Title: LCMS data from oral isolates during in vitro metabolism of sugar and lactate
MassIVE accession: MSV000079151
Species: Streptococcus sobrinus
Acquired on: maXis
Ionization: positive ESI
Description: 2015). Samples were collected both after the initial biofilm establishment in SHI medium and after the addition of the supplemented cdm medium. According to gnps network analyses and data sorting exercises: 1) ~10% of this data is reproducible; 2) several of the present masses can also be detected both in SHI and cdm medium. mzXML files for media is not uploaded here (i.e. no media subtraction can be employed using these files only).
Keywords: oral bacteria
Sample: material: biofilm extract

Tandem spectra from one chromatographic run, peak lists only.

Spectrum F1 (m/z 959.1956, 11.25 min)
msms:
- [116.054, 36]
- [135.006, 9]
- [172.115, 100]
- [234.036, 9]
- [467.231, 9]
- [471.117, 10]
- [511.058, 98]
- [511.329, 10]
- [512.062, 18]
- [513.053, 67]
- [514.060, 19]
- [515.057, 12]
- [543.497, 10]
- [959.194, 15]

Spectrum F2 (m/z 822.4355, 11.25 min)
msms:
- [135.004, 7]
- [172.108, 7]
- [184.065, 6]
- [374.302, 100]
- [375.306, 17]
- [377.078, 13]
- [378.300, 7]
- [441.291, 6]
- [483.253, 6]
- [578.157, 6]
- [683.858, 6]
- [700.787, 7]
- [803.005, 6]
- [818.652, 6]

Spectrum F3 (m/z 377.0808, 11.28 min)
msms:
- [100.958, 3]
- [156.134, 3]
- [159.115, 2]
- [220.922, 2]
- [263.161, 2]
- [287.209, 3]
- [313.210, 2]
- [323.260, 3]
- [341.226, 2]
- [353.716, 3]
- [374.303, 3]
- [375.245, 2]
- [375.305, 12]
- [377.079, 100]

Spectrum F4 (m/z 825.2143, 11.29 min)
msms:
- [172.115, 28]
- [173.121, 12]
- [184.074, 10]
- [330.264, 10]
- [377.077, 100]
- [378.075, 14]
- [379.071, 15]
- [466.516, 11]
- [471.123, 30]
- [472.120, 13]
- [477.139, 11]
- [565.584, 11]
- [640.840, 11]
- [737.324, 11]

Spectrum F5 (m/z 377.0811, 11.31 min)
msms:
- [156.136, 3]
- [190.900, 2]
- [199.966, 1]
- [214.090, 1]
- [217.158, 2]
- [219.048, 2]
- [251.184, 1]
- [313.206, 1]
- [331.325, 1]
- [339.243, 1]
- [355.973, 1]
- [374.306, 2]
- [375.302, 6]
- [377.078, 100]

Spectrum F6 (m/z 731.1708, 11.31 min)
msms:
- [374.302, 4]
- [377.079, 100]
- [378.080, 18]
- [379.076, 14]

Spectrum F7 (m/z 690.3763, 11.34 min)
msms:
- [156.139, 10]
- [184.074, 6]
- [312.024, 7]
- [336.290, 7]
- [374.295, 8]
- [377.078, 100]
- [378.080, 29]
- [378.341, 11]
- [379.071, 22]
- [385.125, 6]
- [385.261, 6]
- [394.010, 6]
- [500.755, 6]
- [615.221, 6]

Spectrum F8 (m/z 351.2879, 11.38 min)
msms:
- [124.999, 5]
- [184.074, 8]
- [184.947, 5]
- [226.947, 4]
- [227.199, 7]
- [241.059, 4]
- [258.907, 6]
- [264.267, 5]
- [264.952, 5]
- [267.159, 5]
- [309.221, 11]
- [311.294, 12]
- [327.227, 7]
- [351.286, 100]

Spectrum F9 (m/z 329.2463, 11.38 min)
msms:
- [142.063, 11]
- [146.100, 11]
- [149.928, 13]
- [156.949, 10]
- [158.904, 10]
- [176.078, 10]
- [227.202, 12]
- [259.064, 15]
- [259.772, 12]
- [272.242, 10]
- [273.162, 12]
- [286.306, 10]
- [327.227, 31]
- [329.243, 100]

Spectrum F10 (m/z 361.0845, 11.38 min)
msms:
- [116.053, 15]
- [118.047, 23]
- [156.134, 14]
- [158.959, 12]
- [172.114, 100]
- [184.884, 13]
- [185.893, 16]
- [289.947, 13]
- [302.234, 12]
- [310.114, 13]
- [314.842, 12]
- [326.219, 12]
- [341.196, 14]
- [359.207, 13]

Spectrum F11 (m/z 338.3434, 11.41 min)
msms:
- [116.053, 29]
- [172.116, 100]
- [173.118, 17]

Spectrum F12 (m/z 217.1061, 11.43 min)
msms:
- [115.103, 8]
- [128.986, 8]
- [135.054, 9]
- [172.928, 8]
- [194.993, 12]
- [201.141, 8]
- [203.119, 11]
- [217.103, 100]

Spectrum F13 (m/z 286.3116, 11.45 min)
msms:
- [105.072, 17]
- [107.085, 14]
- [119.090, 13]
- [131.067, 15]
- [135.078, 13]
- [183.019, 13]
- [213.170, 13]
- [227.169, 13]
- [259.208, 14]
- [268.280, 13]
- [269.226, 19]
- [270.128, 13]
- [284.297, 13]
- [286.311, 100]

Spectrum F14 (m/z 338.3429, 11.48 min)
msms:
- [116.051, 32]
- [135.004, 8]
- [172.115, 100]
- [173.117, 11]
- [214.002, 7]
- [231.118, 7]
- [234.017, 9]
- [270.982, 12]
- [297.214, 9]
- [308.854, 8]
- [315.225, 14]
- [321.316, 13]
- [323.235, 15]
- [338.344, 17]

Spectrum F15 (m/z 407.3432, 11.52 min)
msms:
- [124.988, 11]
- [183.095, 12]
- [221.947, 14]
- [231.209, 11]
- [264.273, 15]
- [276.928, 12]
- [284.118, 13]
- [301.864, 11]
- [308.225, 12]
- [320.953, 12]
- [327.039, 14]
- [344.132, 12]
- [398.836, 12]
- [407.342, 100]

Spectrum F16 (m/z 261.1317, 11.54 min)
msms:
- [130.078, 8]
- [136.920, 5]
- [186.920, 6]
- [191.136, 8]
- [192.890, 10]
- [203.139, 6]
- [205.141, 10]
- [222.177, 10]
- [231.994, 8]
- [258.113, 8]
- [258.280, 8]
- [259.205, 10]
- [259.285, 8]
- [261.130, 100]

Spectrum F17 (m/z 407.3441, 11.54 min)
msms:
- [102.927, 8]
- [124.999, 9]
- [134.964, 8]
- [135.006, 8]
- [151.997, 10]
- [182.084, 9]
- [190.930, 8]
- [192.177, 11]
- [341.880, 10]
- [356.288, 9]
- [375.253, 11]
- [383.240, 10]
- [388.228, 10]
- [407.341, 100]

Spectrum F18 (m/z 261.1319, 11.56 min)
msms:
- [116.055, 6]
- [117.969, 8]
- [133.098, 6]
- [135.001, 6]
- [182.998, 8]
- [193.003, 6]
- [203.142, 7]
- [220.916, 6]
- [222.183, 10]
- [226.144, 7]
- [241.133, 7]
- [259.198, 11]
- [259.288, 5]
- [261.132, 100]

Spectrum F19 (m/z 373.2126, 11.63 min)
msms:
- [112.125, 7]
- [135.119, 7]
- [158.013, 7]
- [158.935, 9]
- [177.038, 7]
- [245.087, 7]
- [268.296, 7]
- [305.154, 8]
- [312.031, 9]
- [312.084, 7]
- [330.238, 7]
- [370.380, 7]
- [371.346, 15]
- [373.212, 100]

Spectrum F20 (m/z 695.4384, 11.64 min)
msms:
- [184.075, 12]
- [201.978, 10]
- [282.992, 16]
- [285.139, 13]
- [364.441, 11]
- [367.194, 100]
- [368.193, 23]
- [373.206, 11]
- [413.268, 16]
- [423.969, 15]
- [492.200, 17]
- [498.905, 11]
- [510.192, 11]
- [564.458, 13]

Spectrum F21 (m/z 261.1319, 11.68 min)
msms:
- [97.102, 9]
- [121.066, 9]
- [122.072, 7]
- [203.136, 10]
- [204.076, 6]
- [222.193, 10]
- [223.947, 10]
- [229.149, 8]
- [244.112, 9]
- [247.194, 7]
- [259.086, 6]
- [259.128, 6]
- [259.205, 32]
- [261.130, 100]

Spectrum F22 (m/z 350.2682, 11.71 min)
msms:
- [184.070, 34]
- [225.107, 11]
- [288.979, 11]
- [292.253, 13]
- [292.277, 11]
- [303.207, 11]
- [308.207, 12]
- [309.219, 100]
- [310.220, 27]
- [318.991, 12]
- [327.231, 17]
- [338.954, 11]
- [348.280, 11]
- [350.268, 53]

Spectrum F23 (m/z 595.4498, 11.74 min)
msms:
- [264.269, 6]
- [287.145, 6]
- [307.263, 13]
- [309.218, 100]
- [309.771, 6]
- [310.225, 22]
- [313.273, 8]
- [326.147, 6]
- [327.228, 22]
- [328.232, 7]
- [339.284, 6]
- [509.904, 6]
- [579.510, 10]
- [592.302, 8]

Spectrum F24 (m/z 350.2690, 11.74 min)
msms:
- [194.941, 4]
- [227.040, 4]
- [309.219, 100]
- [310.222, 17]
- [327.130, 4]
- [327.227, 22]
- [328.232, 6]
- [350.266, 11]

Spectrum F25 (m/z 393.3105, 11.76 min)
msms:
- [145.015, 6]
- [195.068, 7]
- [200.958, 5]
- [227.214, 5]
- [228.223, 7]
- [232.989, 6]
- [282.280, 11]
- [342.893, 5]
- [358.024, 6]
- [359.998, 5]
- [371.849, 6]
- [372.278, 6]
- [380.277, 7]
- [393.308, 100]

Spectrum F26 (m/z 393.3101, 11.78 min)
msms:
- [130.171, 3]
- [175.121, 4]
- [184.079, 4]
- [226.215, 12]
- [227.214, 4]
- [282.279, 5]
- [288.982, 4]
- [349.012, 5]
- [350.951, 4]
- [371.269, 8]
- [380.285, 5]
- [391.081, 6]
- [391.304, 5]
- [393.308, 100]

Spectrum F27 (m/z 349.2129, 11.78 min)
msms:
- [91.053, 7]
- [108.090, 8]
- [130.032, 8]
- [149.021, 8]
- [171.081, 7]
- [189.045, 10]
- [214.011, 8]
- [225.083, 9]
- [288.932, 8]
- [308.235, 7]
- [309.218, 46]
- [327.228, 21]
- [328.244, 8]
- [349.211, 100]

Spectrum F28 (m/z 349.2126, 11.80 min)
msms:
- [114.058, 15]
- [141.983, 9]
- [184.079, 10]
- [249.182, 12]
- [264.263, 10]
- [269.004, 9]
- [308.130, 11]
- [308.193, 10]
- [309.179, 14]
- [309.222, 38]
- [310.222, 17]
- [316.734, 10]
- [324.252, 9]
- [349.210, 100]

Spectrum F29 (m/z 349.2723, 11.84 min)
msms:
- [118.077, 6]
- [172.921, 7]
- [199.109, 7]
- [224.200, 5]
- [281.153, 7]
- [309.219, 19]
- [310.221, 11]
- [311.223, 6]
- [311.957, 5]
- [328.238, 10]
- [329.245, 8]
- [347.189, 5]
- [347.292, 6]
- [349.269, 100]

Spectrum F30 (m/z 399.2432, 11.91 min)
msms:
- [189.086, 6]
- [212.242, 9]
- [230.249, 6]
- [265.244, 6]
- [283.162, 7]
- [321.208, 7]
- [337.263, 6]
- [338.272, 7]
- [339.222, 14]
- [358.233, 6]
- [358.983, 6]
- [371.242, 6]
- [381.225, 15]
- [399.239, 100]

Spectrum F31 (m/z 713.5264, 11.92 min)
msms:
- [321.204, 4]
- [339.221, 8]
- [340.224, 5]
- [353.236, 5]
- [381.230, 23]
- [382.236, 8]
- [399.241, 100]
- [400.247, 22]
- [417.251, 33]
- [418.254, 5]

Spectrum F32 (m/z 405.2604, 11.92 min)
msms:
- [135.004, 6]
- [151.144, 7]
- [195.127, 7]
- [213.165, 8]
- [218.201, 6]
- [337.271, 100]
- [337.329, 7]
- [338.275, 39]
- [339.273, 9]
- [364.255, 8]
- [365.140, 7]
- [386.751, 7]
- [389.189, 6]
- [405.262, 14]

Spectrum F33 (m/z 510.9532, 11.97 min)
msms:
- [310.310, 30]
- [311.312, 10]
- [328.320, 19]
- [336.258, 17]
- [347.293, 47]
- [347.798, 46]
- [348.296, 12]
- [354.263, 26]
- [356.299, 26]
- [366.267, 50]
- [367.277, 15]
- [384.277, 27]
- [385.274, 12]
- [510.951, 100]

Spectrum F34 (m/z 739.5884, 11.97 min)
msms:
- [350.305, 33]
- [354.273, 31]
- [366.267, 92]
- [367.270, 25]
- [384.280, 50]
- [385.284, 36]
- [409.278, 18]
- [410.260, 38]
- [412.272, 100]
- [413.271, 28]
- [414.280, 39]
- [430.286, 22]
- [694.580, 26]
- [739.585, 86]

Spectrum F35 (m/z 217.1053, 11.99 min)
msms:
- [103.052, 5]
- [121.096, 7]
- [133.928, 5]
- [135.113, 9]
- [174.048, 8]
- [185.827, 6]
- [186.104, 7]
- [186.123, 10]
- [186.928, 4]
- [194.141, 8]
- [200.143, 7]
- [203.167, 26]
- [215.119, 5]
- [217.104, 100]

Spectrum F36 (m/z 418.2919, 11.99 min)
msms:
- [90.981, 7]
- [150.131, 6]
- [171.136, 6]
- [187.113, 6]
- [206.125, 8]
- [262.758, 6]
- [343.295, 6]
- [349.176, 6]
- [350.303, 100]
- [351.304, 29]
- [370.204, 7]
- [374.221, 8]
- [374.282, 7]
- [416.271, 8]

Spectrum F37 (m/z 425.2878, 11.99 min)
msms:
- [186.129, 6]
- [191.147, 7]
- [199.145, 7]
- [303.037, 7]
- [310.318, 5]
- [311.265, 6]
- [337.278, 6]
- [350.299, 23]
- [367.239, 6]
- [380.258, 6]
- [381.276, 5]
- [404.964, 5]
- [423.373, 10]
- [425.289, 100]

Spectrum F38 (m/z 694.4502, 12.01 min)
msms:
- [184.074, 20]
- [350.304, 25]
- [363.261, 8]
- [365.135, 53]
- [366.140, 12]
- [366.272, 27]
- [367.264, 12]
- [369.200, 8]
- [370.272, 14]
- [376.221, 8]
- [674.724, 8]
- [690.550, 14]
- [692.479, 12]
- [694.445, 100]

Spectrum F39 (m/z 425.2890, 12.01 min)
msms:
- [154.028, 11]
- [159.120, 13]
- [189.155, 11]
- [201.051, 12]
- [202.122, 12]
- [217.076, 11]
- [220.934, 11]
- [245.136, 11]
- [265.063, 11]
- [270.983, 13]
- [350.299, 11]
- [423.278, 18]
- [423.356, 11]
- [425.287, 100]

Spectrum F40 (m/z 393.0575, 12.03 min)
msms:
- [116.053, 51]
- [119.072, 13]
- [128.142, 14]
- [172.114, 100]
- [174.107, 12]
- [188.974, 30]
- [204.088, 14]
- [246.144, 12]
- [327.246, 14]
- [332.010, 12]
- [350.301, 57]
- [351.308, 26]
- [391.222, 12]
- [393.054, 97]

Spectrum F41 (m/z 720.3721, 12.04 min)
msms:
- [116.053, 11]
- [172.115, 39]
- [173.118, 6]
- [184.073, 6]
- [204.086, 6]
- [350.303, 26]
- [351.308, 9]
- [393.055, 100]
- [394.057, 20]
- [395.054, 19]

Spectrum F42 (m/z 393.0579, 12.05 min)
msms:
- [97.100, 7]
- [116.052, 18]
- [117.057, 7]
- [128.148, 7]
- [134.999, 6]
- [169.013, 7]
- [172.115, 100]
- [188.969, 14]
- [204.091, 30]
- [242.195, 6]
- [254.942, 7]
- [270.976, 10]
- [350.297, 16]
- [356.954, 8]

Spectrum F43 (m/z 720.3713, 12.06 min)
msms:
- [116.052, 17]
- [124.999, 6]
- [172.115, 50]
- [173.118, 6]
- [184.073, 19]
- [185.075, 6]
- [204.087, 19]
- [350.301, 36]
- [351.303, 8]
- [393.056, 100]
- [394.055, 25]
- [395.052, 32]
- [577.548, 6]
- [717.593, 7]

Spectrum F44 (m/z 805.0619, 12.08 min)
msms:
- [116.053, 21]
- [172.116, 80]
- [173.120, 9]
- [184.076, 22]
- [350.266, 12]
- [432.996, 100]
- [433.997, 24]
- [434.990, 51]
- [435.997, 8]
- [471.104, 19]
- [472.107, 9]
- [473.101, 15]
- [475.096, 8]
- [803.484, 15]

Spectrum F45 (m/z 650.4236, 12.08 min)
msms:
- [204.139, 7]
- [218.177, 7]
- [264.266, 7]
- [265.954, 6]
- [329.252, 7]
- [337.266, 8]
- [350.301, 14]
- [434.068, 7]
- [447.897, 9]
- [522.474, 7]
- [544.431, 7]
- [647.407, 9]
- [648.443, 10]
- [650.422, 100]

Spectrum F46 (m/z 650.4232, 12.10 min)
msms:
- [264.271, 8]
- [267.121, 6]
- [282.276, 6]
- [322.273, 6]
- [335.161, 6]
- [337.272, 5]
- [350.299, 10]
- [351.300, 6]
- [516.798, 5]
- [584.923, 7]
- [593.029, 6]
- [647.442, 6]
- [648.318, 8]
- [650.420, 100]

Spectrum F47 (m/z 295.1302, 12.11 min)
msms:
- [111.082, 16]
- [150.023, 19]
- [162.036, 14]
- [163.047, 31]
- [164.042, 16]
- [175.123, 15]
- [176.053, 23]
- [183.009, 13]
- [223.135, 14]
- [239.064, 24]
- [245.052, 18]
- [264.163, 13]
- [275.159, 13]
- [295.129, 100]

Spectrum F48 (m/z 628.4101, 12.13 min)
msms:
- [111.112, 4]
- [121.067, 6]
- [133.084, 3]
- [213.101, 4]
- [226.971, 3]
- [309.204, 4]
- [337.263, 4]
- [354.982, 4]
- [478.326, 4]
- [568.171, 3]
- [582.252, 4]
- [617.900, 4]
- [625.937, 4]
- [628.408, 100]

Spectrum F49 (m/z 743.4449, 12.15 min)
msms:
- [116.053, 24]
- [172.115, 53]
- [173.117, 6]
- [184.070, 6]
- [383.216, 100]
- [384.217, 27]
- [385.211, 10]

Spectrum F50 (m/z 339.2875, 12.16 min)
msms:
- [134.997, 5]
- [135.078, 6]
- [147.124, 5]
- [172.111, 6]
- [247.047, 7]
- [251.036, 6]
- [266.263, 5]
- [289.162, 5]
- [299.114, 7]
- [315.228, 6]
- [337.100, 9]
- [337.201, 7]
- [337.266, 24]
- [339.287, 100]

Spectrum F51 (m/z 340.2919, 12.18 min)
msms:
- [146.071, 20]
- [173.125, 24]
- [174.926, 27]
- [209.165, 22]
- [229.111, 20]
- [267.069, 35]
- [270.976, 21]
- [283.166, 28]
- [297.221, 23]
- [320.742, 26]
- [334.240, 26]
- [338.262, 70]
- [338.338, 28]
- [340.289, 100]

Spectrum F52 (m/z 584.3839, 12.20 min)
msms:
- [221.227, 4]
- [247.125, 4]
- [282.278, 63]
- [283.282, 13]
- [284.278, 6]
- [300.289, 25]
- [301.304, 6]
- [302.297, 5]
- [544.170, 5]
- [564.533, 42]
- [565.537, 18]
- [566.539, 9]
- [582.546, 14]
- [584.380, 100]

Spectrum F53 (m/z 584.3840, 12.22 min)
msms:
- [282.278, 100]
- [283.282, 29]
- [284.290, 7]
- [300.289, 65]
- [301.294, 14]
- [329.242, 7]
- [413.931, 6]
- [564.533, 63]
- [565.537, 25]
- [566.538, 12]
- [573.878, 7]
- [574.398, 6]
- [582.545, 9]
- [584.379, 84]

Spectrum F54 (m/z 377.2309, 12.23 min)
msms:
- [148.113, 6]
- [156.138, 100]
- [157.142, 14]
- [158.970, 5]
- [226.968, 5]
- [305.050, 6]
- [307.125, 6]
- [335.261, 5]
- [335.956, 6]
- [344.173, 5]
- [363.329, 7]
- [368.999, 8]
- [375.225, 7]
- [377.226, 14]

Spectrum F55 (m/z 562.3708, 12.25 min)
msms:
- [135.001, 5]
- [172.125, 6]
- [256.263, 8]
- [257.262, 8]
- [265.166, 5]
- [358.191, 6]
- [359.043, 6]
- [439.755, 5]
- [528.789, 6]
- [552.367, 6]
- [559.415, 5]
- [560.426, 10]
- [560.516, 16]
- [562.368, 100]

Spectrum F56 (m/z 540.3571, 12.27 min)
msms:
- [130.157, 7]
- [155.104, 9]
- [212.233, 7]
- [256.268, 12]
- [270.977, 10]
- [274.263, 7]
- [311.296, 8]
- [312.295, 10]
- [347.998, 7]
- [366.245, 7]
- [391.068, 7]
- [471.193, 7]
- [537.574, 7]
- [540.356, 100]

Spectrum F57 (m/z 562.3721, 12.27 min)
msms:
- [150.123, 11]
- [221.138, 10]
- [256.259, 13]
- [257.267, 12]
- [282.281, 15]
- [410.966, 9]
- [559.307, 11]
- [559.429, 14]
- [559.489, 11]
- [559.547, 11]
- [559.909, 11]
- [560.420, 25]
- [560.515, 15]
- [562.369, 100]

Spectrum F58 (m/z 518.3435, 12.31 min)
msms:
- [144.077, 7]
- [172.111, 8]
- [232.130, 8]
- [285.095, 7]
- [299.961, 7]
- [441.383, 7]
- [475.316, 8]
- [477.295, 8]
- [515.388, 9]
- [515.872, 7]
- [516.165, 8]
- [516.348, 8]
- [516.403, 9]
- [518.339, 100]

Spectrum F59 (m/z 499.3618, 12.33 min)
msms:
- [138.134, 8]
- [156.894, 8]
- [214.183, 9]
- [243.016, 7]
- [263.119, 8]
- [365.301, 12]
- [381.256, 7]
- [459.263, 7]
- [466.259, 9]
- [496.329, 17]
- [496.828, 8]
- [497.318, 13]
- [497.401, 12]
- [499.357, 100]

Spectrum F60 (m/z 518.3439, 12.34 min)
msms:
- [150.125, 9]
- [179.979, 9]
- [227.112, 10]
- [241.244, 13]
- [257.244, 12]
- [283.256, 10]
- [382.738, 11]
- [451.258, 11]
- [474.304, 9]
- [475.319, 22]
- [479.227, 10]
- [515.383, 12]
- [516.406, 10]
- [518.339, 100]
